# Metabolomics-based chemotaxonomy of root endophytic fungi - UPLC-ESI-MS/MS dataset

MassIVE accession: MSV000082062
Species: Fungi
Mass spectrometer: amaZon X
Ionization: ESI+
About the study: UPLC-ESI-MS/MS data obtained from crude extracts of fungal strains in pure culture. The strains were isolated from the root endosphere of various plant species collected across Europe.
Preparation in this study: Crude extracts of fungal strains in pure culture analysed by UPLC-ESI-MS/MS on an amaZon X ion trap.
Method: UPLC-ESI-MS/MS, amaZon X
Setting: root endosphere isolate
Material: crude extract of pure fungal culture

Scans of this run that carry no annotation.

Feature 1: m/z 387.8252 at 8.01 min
5-20%: 361.156, 340.189, 371.197, 368.146, 342.176, 332.135, 280.112, 246.089, 200.148, 359.156, 252.091
20-100%: 360.193, 370.144, 358.178

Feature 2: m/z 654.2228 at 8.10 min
20-100%: 388.221, 386.151, 636.207, 626.275, 360.168, 608.241, 635.177, 634.217, 637.255, 628.262, 370.200, 387.138, 627.268, 404.191

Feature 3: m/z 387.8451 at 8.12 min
0-5%: 322.127
5-20%: 340.162, 371.189, 342.146, 359.208, 280.054, 332.148, 200.132, 246.119, 368.155
20-100%: 360.172, 358.179, 370.131, 361.164

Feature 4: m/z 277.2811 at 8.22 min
20-100%: 259.134, 207.096, 241.155, 217.190, 175.125, 171.091, 221.127, 193.091, 149.130, 231.178, 121.127, 135.140, 203.157, 242.178

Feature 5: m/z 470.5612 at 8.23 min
0-5%: 454.282, 435.274, 374.332, 393.284, 388.269, 398.203, 250.263, 410.265
5-20%: 392.243, 294.241, 416.242
20-100%: 452.271, 453.263, 434.250

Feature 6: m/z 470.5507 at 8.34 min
0-5%: 406.189, 340.137, 426.168, 331.097, 161.010
5-20%: 454.238, 409.056, 435.241, 410.098, 416.245
20-100%: 452.238, 453.191, 434.230, 451.152

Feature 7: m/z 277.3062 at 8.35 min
20-100%: 259.162, 241.150, 203.173, 257.143, 135.102, 207.093, 229.175, 119.104, 174.983, 215.178, 193.092, 121.058, 217.161, 236.959

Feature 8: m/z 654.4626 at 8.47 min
5-20%: 358.213, 638.309, 635.330, 404.178, 609.266
20-100%: 636.256, 386.153, 626.260, 637.274, 387.161, 388.168, 618.279, 360.207, 624.330

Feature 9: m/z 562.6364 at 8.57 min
0-5%: 534.290, 539.945, 525.247
5-20%: 544.152, 388.163, 270.051, 419.253, 527.238, 309.177
20-100%: 430.278, 545.209, 431.254, 543.226, 546.198

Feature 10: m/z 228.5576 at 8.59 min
5-20%: 170.053, 170.928, 156.974
20-100%: 183.048, 210.178, 143.178, 209.084, 185.084, 172.178

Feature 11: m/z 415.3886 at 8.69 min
0-5%: 127.034, 151.050, 296.042, 259.107
5-20%: 397.113, 133.053, 120.143, 398.131, 279.023, 277.023, 247.081, 117.097
20-100%: 119.096, 295.048

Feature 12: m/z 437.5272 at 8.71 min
5-20%: 419.183, 420.299, 126.104, 377.187, 259.123, 252.855, 393.176, 304.012, 218.022, 205.118, 374.196
20-100%: 303.056, 144.039, 418.315

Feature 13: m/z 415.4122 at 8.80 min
0-5%: 279.014
5-20%: 133.078, 127.075, 277.111, 120.101, 396.209, 246.999, 388.139, 259.105, 370.165, 379.262
20-100%: 119.095, 397.105, 295.055

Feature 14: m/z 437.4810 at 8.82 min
5-20%: 420.154, 378.138, 304.070, 418.956, 294.198, 374.317, 428.119, 368.210, 295.163, 380.298, 392.202
20-100%: 418.225, 303.076, 419.268

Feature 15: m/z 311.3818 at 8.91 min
5-20%: 133.136, 230.177, 189.182, 179.102, 211.174, 247.177, 137.101
20-100%: 275.161, 229.142, 293.161, 257.157, 147.119, 173.118, 239.146

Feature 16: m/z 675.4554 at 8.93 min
5-20%: 366.028, 442.167, 638.272
20-100%: 365.078, 656.272, 657.238, 364.068, 658.222, 321.176, 346.070, 659.227, 639.239, 348.110, 347.104

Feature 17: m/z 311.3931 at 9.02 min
5-20%: 201.017, 161.149, 219.132, 165.025
20-100%: 229.203, 275.166, 293.172, 189.115, 133.069, 147.108, 257.141, 239.146, 173.173, 191.023

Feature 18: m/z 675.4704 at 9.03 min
5-20%: 639.214, 362.101, 640.189, 442.141, 365.081
20-100%: 658.225, 656.261, 657.243, 655.285, 659.215, 426.133, 440.198, 333.005, 441.149

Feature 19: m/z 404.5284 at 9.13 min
0-5%: 294.051, 368.151, 344.201, 388.183, 359.120, 218.130, 304.057, 377.171
5-20%: 358.166, 376.158, 246.189, 266.060
20-100%: 386.163, 387.165

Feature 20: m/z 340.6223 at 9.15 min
0-5%: 229.195, 201.236, 109.055, 303.208, 322.135, 201.074, 231.178
5-20%: 323.201, 305.178, 155.123, 184.202, 293.352
20-100%: 200.162, 186.225

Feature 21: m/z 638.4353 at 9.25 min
5-20%: 361.192, 621.295, 343.229, 591.287, 370.202, 593.283
20-100%: 610.260, 360.207, 619.229, 620.302, 611.300, 592.313, 388.188, 342.159

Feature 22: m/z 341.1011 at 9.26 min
0-5%: 157.178, 123.053, 148.991, 321.028, 322.897
5-20%: 200.138, 277.139, 325.290, 322.200, 323.158, 241.079, 187.142
20-100%: 186.212, 155.126

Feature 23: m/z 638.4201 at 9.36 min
20-100%: 620.269, 619.283, 388.167, 610.318, 386.147, 370.136, 591.311, 360.151, 389.145, 611.248, 592.345, 621.142, 361.156, 622.276

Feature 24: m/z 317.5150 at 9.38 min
5-20%: 130.053, 280.056
20-100%: 298.161, 231.093, 257.139, 271.215, 300.307, 314.679, 225.241, 274.084, 299.263, 232.094, 155.085, 282.303

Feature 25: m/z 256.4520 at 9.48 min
20-100%: 237.178, 212.993, 236.136, 143.084, 195.144, 209.178, 227.115, 219.178, 228.960, 228.096, 183.803, 238.272, 159.021, 156.084

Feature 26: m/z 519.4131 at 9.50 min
5-20%: 499.232, 335.147, 273.077, 500.268, 503.238, 457.332, 279.039, 483.326, 317.159, 491.206, 494.679
20-100%: 501.229, 502.304, 475.333

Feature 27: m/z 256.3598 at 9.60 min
5-20%: 212.022, 239.084, 156.109, 123.043
20-100%: 227.087, 185.983, 238.174, 237.184, 130.077, 219.100, 199.120, 236.209, 100.025, 236.903

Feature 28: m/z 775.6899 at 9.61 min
0-5%: 361.214, 342.206
5-20%: 389.159, 360.193, 370.198
20-100%: 388.139

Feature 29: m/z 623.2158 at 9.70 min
20-100%: 423.167, 551.173, 495.189, 576.250, 575.288, 569.167, 604.276, 477.215, 369.106, 594.266, 441.181, 424.137, 570.113, 577.183

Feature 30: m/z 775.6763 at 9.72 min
0-5%: 361.215, 342.147, 371.197
5-20%: 389.152, 360.183, 370.153
20-100%: 388.187
